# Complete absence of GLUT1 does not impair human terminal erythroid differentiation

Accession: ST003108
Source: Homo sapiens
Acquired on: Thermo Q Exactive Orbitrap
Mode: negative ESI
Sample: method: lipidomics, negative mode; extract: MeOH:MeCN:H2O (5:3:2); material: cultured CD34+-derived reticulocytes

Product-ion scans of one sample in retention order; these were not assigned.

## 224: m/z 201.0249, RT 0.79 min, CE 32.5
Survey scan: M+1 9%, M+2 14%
mass, Rel. Int.
59.012, 100
157.035, 8
201.025, 14

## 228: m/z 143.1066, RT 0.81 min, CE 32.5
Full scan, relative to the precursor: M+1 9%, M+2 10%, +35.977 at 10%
mass, Rel. Int.
59.012, 12
61.016, 5
83.049, 5
85.003, 65
97.064, 3
99.080, 6
115.919, 10
125.034, 4
125.059, 4
143.107, 100

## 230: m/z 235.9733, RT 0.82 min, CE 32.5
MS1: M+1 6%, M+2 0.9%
mass, Rel. Int.
59.012, 100
191.983, 7
208.950, 5

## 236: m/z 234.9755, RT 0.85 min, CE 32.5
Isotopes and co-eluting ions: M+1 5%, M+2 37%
mass, Rel. Int.
59.012, 100
207.952, 5

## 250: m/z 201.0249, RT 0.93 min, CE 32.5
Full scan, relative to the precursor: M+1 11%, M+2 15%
mass, Rel. Int.
59.012, 100
157.034, 10
201.025, 14

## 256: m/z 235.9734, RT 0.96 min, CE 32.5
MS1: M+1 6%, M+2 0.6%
mass, Rel. Int.
59.012, 100
191.983, 6
192.114, 5

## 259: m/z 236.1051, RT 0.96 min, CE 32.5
mass, Rel. Int.
59.012, 100
177.091, 5
191.983, 6
192.115, 11
236.105, 32

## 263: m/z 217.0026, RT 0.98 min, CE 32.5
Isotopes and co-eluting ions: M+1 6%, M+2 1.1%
mass, Rel. Int.
59.012, 100
173.096, 6
174.991, 31
217.002, 18

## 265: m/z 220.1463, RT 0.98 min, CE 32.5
mass, Rel. Int.
61.986, 1
91.860, 2
109.029, 1
205.123, 10
220.146, 100

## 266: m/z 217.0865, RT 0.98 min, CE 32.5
mass, Rel. Int.
59.012, 100
173.096, 5
174.992, 39
184.858, 5
217.086, 37

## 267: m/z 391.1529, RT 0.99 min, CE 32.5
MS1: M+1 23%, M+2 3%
mass, Rel. Int.
80.898, 8
92.101, 18
96.968, 29
111.075, 10
156.885, 9
220.147, 21
221.154, 85
236.105, 100
293.176, 17

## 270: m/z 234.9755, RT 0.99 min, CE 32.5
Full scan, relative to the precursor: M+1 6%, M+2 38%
mass, Rel. Int.
59.012, 100
207.952, 4

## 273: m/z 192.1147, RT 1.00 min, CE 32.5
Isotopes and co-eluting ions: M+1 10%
mass, Rel. Int.
53.929, 5
59.012, 31
63.035, 5
177.091, 21
192.115, 100

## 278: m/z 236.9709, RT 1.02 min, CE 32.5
mass, Rel. Int.
59.012, 77
60.016, 6
79.956, 100
106.979, 13
178.094, 5
193.118, 12
207.079, 6
219.098, 6

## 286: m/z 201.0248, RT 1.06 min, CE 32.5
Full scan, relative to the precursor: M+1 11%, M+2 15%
mass, Rel. Int.
59.012, 100
157.034, 7
201.024, 15

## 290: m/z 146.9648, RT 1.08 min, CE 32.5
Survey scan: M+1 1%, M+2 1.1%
mass, Rel. Int.
61.987, 100

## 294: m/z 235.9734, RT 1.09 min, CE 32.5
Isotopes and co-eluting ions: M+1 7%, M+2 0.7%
mass, Rel. Int.
59.012, 100
191.983, 6
208.948, 5

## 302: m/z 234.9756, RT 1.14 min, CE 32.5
mass, Rel. Int.
59.012, 100
148.938, 4
207.952, 5

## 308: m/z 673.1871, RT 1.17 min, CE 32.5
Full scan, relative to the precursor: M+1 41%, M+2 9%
mass, Rel. Int.
57.011, 14
92.100, 17
361.690, 16
510.163, 34
529.144, 30
601.164, 100

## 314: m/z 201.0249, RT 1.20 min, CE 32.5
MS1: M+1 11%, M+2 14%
mass, Rel. Int.
59.012, 100
157.035, 8
201.025, 16

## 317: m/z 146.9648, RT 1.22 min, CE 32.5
mass, Rel. Int.
61.987, 100

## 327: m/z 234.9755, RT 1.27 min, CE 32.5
mass, Rel. Int.
59.012, 100
207.951, 5

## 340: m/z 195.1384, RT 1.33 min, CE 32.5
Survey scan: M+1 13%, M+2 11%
mass, Rel. Int.
176.895, 20
185.876, 16
195.139, 100

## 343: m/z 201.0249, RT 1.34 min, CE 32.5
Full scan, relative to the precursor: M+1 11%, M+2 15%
mass, Rel. Int.
59.012, 100
157.035, 9
201.025, 16

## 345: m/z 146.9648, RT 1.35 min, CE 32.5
mass, Rel. Int.
61.987, 100

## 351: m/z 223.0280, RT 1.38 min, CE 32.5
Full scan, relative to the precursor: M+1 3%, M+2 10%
mass, Rel. Int.
56.027, 1
59.012, 2
74.989, 4
93.000, 2
102.070, 2
149.009, 3
166.063, 4
177.816, 2
195.138, 3
223.028, 100

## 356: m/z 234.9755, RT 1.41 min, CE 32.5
mass, Rel. Int.
59.012, 100
148.938, 4
207.952, 8

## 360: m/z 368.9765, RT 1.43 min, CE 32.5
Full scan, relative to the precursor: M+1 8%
mass, Rel. Int.
92.099, 16
168.988, 100
199.232, 14
218.986, 17
244.936, 13
368.978, 19

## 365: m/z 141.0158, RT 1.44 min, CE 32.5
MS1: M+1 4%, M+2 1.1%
mass, Rel. Int.
59.012, 100

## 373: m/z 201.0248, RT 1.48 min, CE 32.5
mass, Rel. Int.
59.012, 100
157.034, 7
201.025, 16

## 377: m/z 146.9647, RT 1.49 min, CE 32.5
mass, Rel. Int.
61.987, 100

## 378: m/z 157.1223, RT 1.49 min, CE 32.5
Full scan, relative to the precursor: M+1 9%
mass, Rel. Int.
57.033, 3
59.012, 30
92.103, 2
94.020, 2
98.938, 7
113.096, 5
113.925, 24
114.932, 4
139.075, 3
157.122, 100

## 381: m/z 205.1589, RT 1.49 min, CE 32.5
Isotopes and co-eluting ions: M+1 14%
mass, Rel. Int.
77.965, 1
162.892, 2
205.159, 100

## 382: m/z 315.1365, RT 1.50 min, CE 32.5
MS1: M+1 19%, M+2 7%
mass, Rel. Int.
92.101, 2
178.116, 1
202.891, 2
222.074, 1
227.066, 1
231.175, 2
315.137, 100

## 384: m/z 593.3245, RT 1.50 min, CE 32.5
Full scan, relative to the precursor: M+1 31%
mass, Rel. Int.
277.181, 16
315.137, 100

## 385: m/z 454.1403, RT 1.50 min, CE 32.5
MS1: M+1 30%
mass, Rel. Int.
58.077, 8
59.012, 45
92.102, 11
99.969, 9
110.124, 9
133.941, 19
151.952, 15
175.952, 42
205.159, 10
231.176, 13
277.180, 95
278.184, 15
302.078, 12
394.119, 100

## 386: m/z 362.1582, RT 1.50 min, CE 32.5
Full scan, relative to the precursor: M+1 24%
mass, Rel. Int.
61.987, 100
362.159, 7

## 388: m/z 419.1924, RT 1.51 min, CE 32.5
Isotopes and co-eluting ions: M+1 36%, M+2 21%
mass, Rel. Int.
59.012, 58
117.003, 20
159.014, 86
191.174, 23
198.088, 20
277.180, 78
359.169, 93
419.192, 100

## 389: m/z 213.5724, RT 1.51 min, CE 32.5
mass, Rel. Int.
92.100, 100
106.132, 74
147.056, 83

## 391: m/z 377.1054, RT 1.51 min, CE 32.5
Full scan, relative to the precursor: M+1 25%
mass, Rel. Int.
74.876, 28
92.100, 44
99.080, 29
99.924, 38
115.919, 70
116.927, 77
231.174, 100
359.096, 67
377.104, 31

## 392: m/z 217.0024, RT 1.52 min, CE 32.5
mass, Rel. Int.
59.012, 100
174.992, 39
217.002, 21

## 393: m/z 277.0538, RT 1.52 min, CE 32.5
mass, Rel. Int.
59.012, 100
205.159, 22
233.191, 20

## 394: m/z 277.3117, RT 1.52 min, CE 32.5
mass, Rel. Int.
59.012, 100
205.159, 32
233.191, 18

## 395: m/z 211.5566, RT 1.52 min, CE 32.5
mass, Rel. Int.
101.016, 18
109.127, 16
154.062, 66
167.143, 100

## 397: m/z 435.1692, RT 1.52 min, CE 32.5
mass, Rel. Int.
59.012, 39
60.931, 9
185.822, 9
197.205, 10
204.093, 10
251.012, 10
283.894, 9
375.148, 100

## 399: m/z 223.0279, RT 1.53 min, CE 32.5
mass, Rel. Int.
61.987, 2
74.989, 5
92.100, 4
149.009, 3
223.028, 100

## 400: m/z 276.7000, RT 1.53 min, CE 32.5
mass, Rel. Int.
72.048, 82
75.106, 86
85.911, 95
144.933, 96
171.169, 100
267.952, 95

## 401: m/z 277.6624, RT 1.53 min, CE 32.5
mass, Rel. Int.
59.012, 100
92.102, 6
107.037, 4
190.148, 4
205.159, 29
209.946, 4
221.841, 4
233.190, 25

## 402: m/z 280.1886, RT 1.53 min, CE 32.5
mass, Rel. Int.
60.016, 15
61.016, 30
61.992, 14
97.078, 14
204.019, 17
205.240, 17
271.328, 18
280.189, 100

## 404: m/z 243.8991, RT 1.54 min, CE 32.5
mass, Rel. Int.
61.987, 100
115.919, 5
197.906, 31
243.899, 13

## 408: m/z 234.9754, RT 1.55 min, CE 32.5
mass, Rel. Int.
59.012, 100
207.952, 6

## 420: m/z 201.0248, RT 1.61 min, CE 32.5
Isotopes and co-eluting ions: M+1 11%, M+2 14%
mass, Rel. Int.
59.012, 100
157.035, 8
201.025, 15

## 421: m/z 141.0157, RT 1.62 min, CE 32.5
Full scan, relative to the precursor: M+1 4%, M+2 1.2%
mass, Rel. Int.
59.012, 100

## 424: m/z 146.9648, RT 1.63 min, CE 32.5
mass, Rel. Int.
61.987, 100

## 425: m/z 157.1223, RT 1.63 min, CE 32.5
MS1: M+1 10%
mass, Rel. Int.
57.033, 3
59.012, 25
98.938, 5
111.080, 3
113.096, 5
113.925, 13
139.075, 2
157.122, 100

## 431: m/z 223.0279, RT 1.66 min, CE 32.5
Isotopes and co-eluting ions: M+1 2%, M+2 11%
mass, Rel. Int.
59.012, 4
61.987, 3
92.099, 5
149.009, 5
206.997, 5
223.028, 100

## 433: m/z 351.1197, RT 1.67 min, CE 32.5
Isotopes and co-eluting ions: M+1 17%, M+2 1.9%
mass, Rel. Int.
90.928, 4
183.004, 64
226.996, 8
351.120, 100

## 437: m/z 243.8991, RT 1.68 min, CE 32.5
mass, Rel. Int.
61.987, 100
115.920, 7
197.906, 29
243.899, 13

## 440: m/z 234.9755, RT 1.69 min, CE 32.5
mass, Rel. Int.
59.012, 100
207.952, 6

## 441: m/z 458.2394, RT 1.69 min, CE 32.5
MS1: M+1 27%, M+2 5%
mass, Rel. Int.
61.987, 100

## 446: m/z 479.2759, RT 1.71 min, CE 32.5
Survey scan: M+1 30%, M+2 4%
mass, Rel. Int.
81.991, 16
83.024, 100
89.998, 15
92.101, 25
160.198, 18
179.146, 19

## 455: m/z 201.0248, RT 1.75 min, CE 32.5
mass, Rel. Int.
59.012, 100
157.035, 8
201.025, 17

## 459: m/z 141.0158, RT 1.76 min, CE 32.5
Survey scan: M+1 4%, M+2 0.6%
mass, Rel. Int.
59.012, 100

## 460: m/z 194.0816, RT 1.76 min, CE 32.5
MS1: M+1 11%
mass, Rel. Int.
97.966, 1
179.058, 1
194.081, 100

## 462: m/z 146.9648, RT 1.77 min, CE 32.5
mass, Rel. Int.
61.987, 100

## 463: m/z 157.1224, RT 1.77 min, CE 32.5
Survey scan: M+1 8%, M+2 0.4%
mass, Rel. Int.
59.012, 33
64.948, 2
98.938, 8
113.096, 4
113.925, 16
114.933, 3
139.075, 3
157.122, 100

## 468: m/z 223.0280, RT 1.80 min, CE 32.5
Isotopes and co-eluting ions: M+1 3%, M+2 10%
mass, Rel. Int.
51.020, 3
59.012, 6
61.987, 9
74.989, 4
87.082, 4
223.028, 100

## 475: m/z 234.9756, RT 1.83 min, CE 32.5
mass, Rel. Int.
59.012, 100
207.952, 5

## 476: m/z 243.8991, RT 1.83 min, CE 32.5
mass, Rel. Int.
61.987, 100
197.906, 33
243.899, 18

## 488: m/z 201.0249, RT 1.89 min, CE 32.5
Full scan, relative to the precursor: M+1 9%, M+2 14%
mass, Rel. Int.
59.012, 100
157.035, 7
201.025, 17

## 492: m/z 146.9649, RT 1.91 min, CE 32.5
mass, Rel. Int.
61.987, 100

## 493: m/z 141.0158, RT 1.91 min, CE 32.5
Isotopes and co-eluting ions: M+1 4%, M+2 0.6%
mass, Rel. Int.
59.012, 100

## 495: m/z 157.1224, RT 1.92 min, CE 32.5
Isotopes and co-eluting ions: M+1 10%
mass, Rel. Int.
59.012, 26
97.064, 3
97.930, 3
98.937, 6
113.096, 7
113.925, 21
139.075, 4
157.122, 100

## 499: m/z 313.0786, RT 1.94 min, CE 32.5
mass, Rel. Int.
74.989, 15
91.021, 100
93.000, 5

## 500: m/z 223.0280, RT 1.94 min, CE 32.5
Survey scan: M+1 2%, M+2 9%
mass, Rel. Int.
55.024, 3
59.012, 8
61.987, 8
74.941, 3
149.009, 4
150.148, 4
182.806, 3
223.028, 100

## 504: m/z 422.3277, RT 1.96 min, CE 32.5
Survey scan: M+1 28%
mass, Rel. Int.
59.012, 100
92.100, 4

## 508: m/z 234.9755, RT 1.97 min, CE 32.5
mass, Rel. Int.
59.012, 100
207.952, 6

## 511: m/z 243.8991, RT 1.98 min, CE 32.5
mass, Rel. Int.
61.987, 100
115.919, 5
197.906, 36
243.899, 14

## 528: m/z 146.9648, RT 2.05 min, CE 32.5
mass, Rel. Int.
61.987, 100

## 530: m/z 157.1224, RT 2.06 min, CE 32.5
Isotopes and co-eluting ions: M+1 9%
mass, Rel. Int.
57.033, 3
59.012, 21
85.064, 3
92.100, 3
97.064, 3
98.937, 3
113.096, 5
113.925, 20
114.933, 3
139.075, 3
153.037, 2
157.122, 100

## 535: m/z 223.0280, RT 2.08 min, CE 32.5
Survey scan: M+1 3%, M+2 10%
mass, Rel. Int.
59.012, 3
61.987, 4
86.072, 3
223.028, 100

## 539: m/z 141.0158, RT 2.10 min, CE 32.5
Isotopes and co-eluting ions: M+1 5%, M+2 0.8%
mass, Rel. Int.
59.012, 100

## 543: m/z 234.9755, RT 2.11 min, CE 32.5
mass, Rel. Int.
59.012, 100
148.938, 4
207.952, 6

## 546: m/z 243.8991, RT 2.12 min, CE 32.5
mass, Rel. Int.
61.987, 100
115.919, 5
197.906, 30
243.899, 12

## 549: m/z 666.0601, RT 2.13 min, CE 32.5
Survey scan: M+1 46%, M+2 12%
mass, Rel. Int.
56.896, 5
62.007, 6
74.009, 6
129.119, 7
155.163, 6
173.117, 6
193.065, 8
359.145, 7
372.125, 7
390.339, 7
403.454, 7
666.059, 100

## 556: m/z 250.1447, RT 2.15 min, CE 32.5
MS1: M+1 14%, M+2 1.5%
mass, Rel. Int.
56.944, 3
103.118, 4
107.883, 3
108.087, 4
177.926, 3
250.145, 100

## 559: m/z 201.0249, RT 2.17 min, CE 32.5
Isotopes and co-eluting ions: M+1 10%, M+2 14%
mass, Rel. Int.
59.012, 100
99.925, 6
157.034, 7
201.025, 15

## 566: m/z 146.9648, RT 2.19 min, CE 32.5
mass, Rel. Int.
61.987, 100

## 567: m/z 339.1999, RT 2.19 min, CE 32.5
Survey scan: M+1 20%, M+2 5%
mass, Rel. Int.
59.012, 4
134.969, 3
177.107, 3
183.012, 7
197.027, 4
221.119, 5
324.730, 3
339.200, 100

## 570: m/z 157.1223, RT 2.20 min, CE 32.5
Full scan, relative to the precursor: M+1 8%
mass, Rel. Int.
57.033, 3
59.012, 21
92.103, 6
97.930, 3
98.938, 10
113.096, 8
113.925, 29
114.933, 3
139.076, 3
157.122, 100

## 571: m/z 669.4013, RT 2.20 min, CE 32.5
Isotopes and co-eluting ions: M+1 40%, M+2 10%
mass, Rel. Int.
51.908, 22
56.985, 18
80.076, 22
95.861, 23
126.902, 24
220.146, 56
231.176, 79
246.162, 28
393.227, 100
